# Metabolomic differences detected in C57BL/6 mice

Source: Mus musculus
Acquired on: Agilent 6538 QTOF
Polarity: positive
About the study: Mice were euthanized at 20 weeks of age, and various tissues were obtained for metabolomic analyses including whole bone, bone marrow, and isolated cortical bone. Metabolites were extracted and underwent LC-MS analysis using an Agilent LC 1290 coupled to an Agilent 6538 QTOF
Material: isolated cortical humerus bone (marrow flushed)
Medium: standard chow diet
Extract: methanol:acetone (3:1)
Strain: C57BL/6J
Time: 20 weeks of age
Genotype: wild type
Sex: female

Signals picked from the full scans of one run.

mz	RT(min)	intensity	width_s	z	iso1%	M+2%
829.483	1.00	6.4e3	4	-	-	-
418.218	1.00	6.2e3	7	-	-	-
936.363	1.00	6.2e3	8	-	-	-
421.225	1.00	6.0e3	7	-	-	-
372.238	1.00	6.0e3	4	-	-	-
315.174	1.00	5.9e3	7	-	-	-
573.432	1.00	5.3e3	5	-	-	-
661.480	1.00	4.6e3	12	-	-	-
403.227	1.00	4.5e3	5	-	-	-
117.068	1.00	4.5e3	8	-	-	-
813.405	1.00	4.4e3	4	-	-	-
105.068	1.00	4.1e3	5	-	-	-
646.485	1.00	3.7e3	11	-	-	-
456.361	1.02	6.3e3	10	-	-	-
393.219	1.02	5.7e3	7	-	-	-
167.152	1.02	5.3e3	5	-	-	-
598.476	1.02	5.2e3	12	-	-	-
702.527	1.02	5.0e3	12	-	-	-
701.403	1.02	4.1e3	12	-	-	-
839.358	1.02	3.1e3	5	-	-	-
700.409	1.04	4.8e3	8	-	-	-
522.165	1.04	3.3e3	18	-	-	-
435.178	1.07	2.5e3	10	-	-	-
391.153	1.07	2.4e3	7	-	-	-
106.062	1.09	4.5e3	12	-	-	-
778.556	1.09	3.3e3	8	-	-	-
368.223	1.09	2.9e3	7	-	-	-
534.387	1.11	6.2e3	7	-	-	-
849.407	1.11	5.7e3	8	-	-	-
171.064	1.11	4.0e3	11	-	-	-
314.237	1.11	3.6e3	16	-	-	-
156.996	1.11	2.6e3	12	-	-	-
340.227	1.16	6.2e3	8	-	-	-
287.059	1.16	5.4e3	15	-	-	-
412.251	1.16	3.2e3	5	-	-	-
399.207	1.16	2.5e3	14	-	-	-
469.387	1.16	2.4e3	7	-	-	-
429.336	1.18	2.4e3	10	-	-	-
568.471	1.18	2.0e3	8	-	-	-
441.148	1.18	1.7e3	10	-	-	-
534.379	1.20	6.2e3	10	-	-	-
540.442	1.20	4.3e3	15	-	-	-
354.244	1.20	3.4e3	5	-	-	-
600.340	1.20	3.3e3	8	-	-	-
476.261	1.20	2.3e3	14	-	-	-
703.237	1.20	2.2e3	14	-	-	-
176.025	1.23	4.9e3	15	-	-	-
893.435	1.23	3.7e3	12	-	-	-
584.469	1.25	5.6e3	14	-	-	-
563.176	1.25	3.5e3	8	-	-	-
456.272	1.25	2.9e3	7	-	-	-
570.454	1.25	2.8e3	11	-	-	-
502.276	1.25	2.4e3	16	-	-	-
784.545	1.25	1.9e3	16	-	-	-
570.446	1.27	4.0e3	8	-	-	-
606.217	1.27	3.6e3	8	-	-	-
760.572	1.27	3.6e3	18	-	-	-
867.360	1.27	3.3e3	10	-	-	-
903.518	1.27	3.2e3	19	-	-	-
176.150	1.27	2.8e3	35	-	-	-
288.150	1.27	2.6e3	10	-	-	-
499.147	1.27	2.5e3	10	-	-	-
599.480	1.27	2.5e3	8	-	-	-
746.558	1.27	2.0e3	18	-	-	-
259.108	1.29	5.4e3	31	-	-	-
735.330	1.29	4.0e3	12	-	-	-
266.193	1.29	3.8e3	11	-	-	-
335.159	1.29	3.1e3	25	-	-	-
612.493	1.29	3.0e3	7	-	-	-
500.298	1.29	2.8e3	10	-	-	-
926.596	1.29	2.5e3	5	-	-	-
812.553	1.29	2.3e3	16	-	-	-
700.547	1.29	2.1e3	18	-	-	-
548.313	1.32	5.2e3	10	-	-	-
168.097	1.32	3.6e3	30	-	-	-
300.175	1.32	3.1e3	12	-	-	-
774.582	1.32	3.0e3	27	-	-	-
209.036	1.32	3.0e3	19	-	-	-
110.056	1.32	3.0e3	27	-	-	-
238.138	1.32	2.8e3	15	-	-	-
412.321	1.32	2.0e3	5	-	-	-
316.206	1.32	1.9e3	19	-	-	-
114.088	1.34	5.1e3	26	-	-	-
310.218	1.34	5.0e3	10	-	-	-
265.076	1.34	4.9e3	26	-	-	-
232.117	1.34	4.1e3	8	-	-	-
139.104	1.34	3.3e3	11	-	-	-
673.520	1.34	3.1e3	10	-	-	-
636.444	1.34	3.0e3	10	-	-	-
656.525	1.34	2.6e3	10	-	-	-
818.611	1.34	2.4e3	16	-	-	-
485.168	1.34	2.2e3	11	-	-	-
751.326	1.34	2.1e3	11	-	-	-
180.100	1.34	2.1e3	29	-	-	-
242.136	1.36	5.1e3	30	-	-	-
730.557	1.36	4.8e3	37	1	32	-
572.433	1.36	4.0e3	11	-	-	-
647.423	1.36	4.0e3	11	-	-	-
229.101	1.36	3.0e3	22	-	-	-
853.597	1.36	2.4e3	19	-	-	-
